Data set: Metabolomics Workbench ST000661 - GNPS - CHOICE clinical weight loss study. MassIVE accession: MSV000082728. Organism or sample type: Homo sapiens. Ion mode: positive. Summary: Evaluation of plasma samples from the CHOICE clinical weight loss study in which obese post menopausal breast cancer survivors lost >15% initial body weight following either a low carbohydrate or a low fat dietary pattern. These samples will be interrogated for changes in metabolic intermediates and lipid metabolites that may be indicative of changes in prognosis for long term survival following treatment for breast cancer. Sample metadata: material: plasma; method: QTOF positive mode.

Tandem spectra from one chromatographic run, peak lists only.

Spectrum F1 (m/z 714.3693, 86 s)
<mz_values>714.368 520.338 502.327 184.073</mz_values>
<intensity_values>14 100 5 10</intensity_values>

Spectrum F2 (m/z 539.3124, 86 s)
<mz_values>539.314 509.775 502.329 502.250 467.390 455.188 439.192 399.160 337.270 319.191 240.102 184.073 162.942 104.108</mz_values>
<intensity_values>100 8 17 3 1 10 2 4 7 10 4 2 1 15</intensity_values>

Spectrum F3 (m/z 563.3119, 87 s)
<mz_values>563.315 558.285 533.766 526.324 502.340 502.301 489.280 453.174 371.064 371.043 369.029 343.189 193.022 131.087 104.106</mz_values>
<intensity_values>100 10 7 3 7 3 5 3 3 5 3 3 2 2 8</intensity_values>

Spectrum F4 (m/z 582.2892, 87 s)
<mz_values>582.291 542.314 526.265 523.230 523.211 508.267 479.184 467.175 343.197 343.180 322.195 184.092 184.074 104.108 86.102</mz_values>
<intensity_values>100 7 22 13 18 5 6 8 3 4 4 3 7 3 2</intensity_values>

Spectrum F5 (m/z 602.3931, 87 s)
<mz_values>602.393 544.339 542.316 526.341 258.112 184.073 104.109</mz_values>
<intensity_values>11 100 3 5 3 13 5</intensity_values>

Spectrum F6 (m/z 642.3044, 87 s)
<mz_values>642.307 582.285 539.194 526.254 479.190 463.189 343.203 343.192 296.051 195.032 104.105</mz_values>
<intensity_values>100 29 2 8 7 7 4 8 2 2 5</intensity_values>

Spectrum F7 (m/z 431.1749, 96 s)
<mz_values>431.174 375.114 319.049 279.118 273.180 237.119 237.083 223.051 217.021 215.140 195.037 152.983 147.116 134.982 116.968</mz_values>
<intensity_values>75 9 9 7 2 17 100 16 3 6 88 6 4 6 21</intensity_values>

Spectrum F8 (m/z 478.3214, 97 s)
<mz_values>476.773 476.753 460.283 460.200 450.203 417.251 417.235 337.274 319.265 306.276 245.223 216.065 184.078 67.058 62.063</mz_values>
<intensity_values>7 3 41 3 9 6 2 100 2 7 2 2 3 3 4</intensity_values>

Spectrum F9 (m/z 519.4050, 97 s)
<mz_values>519.405 517.674 501.392 460.252 459.243 336.261 314.278 313.275 258.252 245.019 232.982 147.987 146.981 86.100 57.073</mz_values>
<intensity_values>2 2 8 100 18 3 38 13 3 3 5 3 37 3 3</intensity_values>

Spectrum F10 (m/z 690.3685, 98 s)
<mz_values>690.368 496.338 478.327 184.073</mz_values>
<intensity_values>15 100 3 33</intensity_values>

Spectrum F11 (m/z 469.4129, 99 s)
<mz_values>451.377 433.368 415.357 409.177 405.371 397.355 379.345 367.357 349.345 299.277 291.234 281.257 263.236 235.208 209.193 199.170 163.157 85.031</mz_values>
<intensity_values>10 100 78 3 6 9 4 11 17 6 19 4 8 4 5 7 4 5</intensity_values>

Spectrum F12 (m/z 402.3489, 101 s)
<mz_values>402.348 385.243 381.751 343.266 85.032</mz_values>
<intensity_values>100 10 10 2 8</intensity_values>
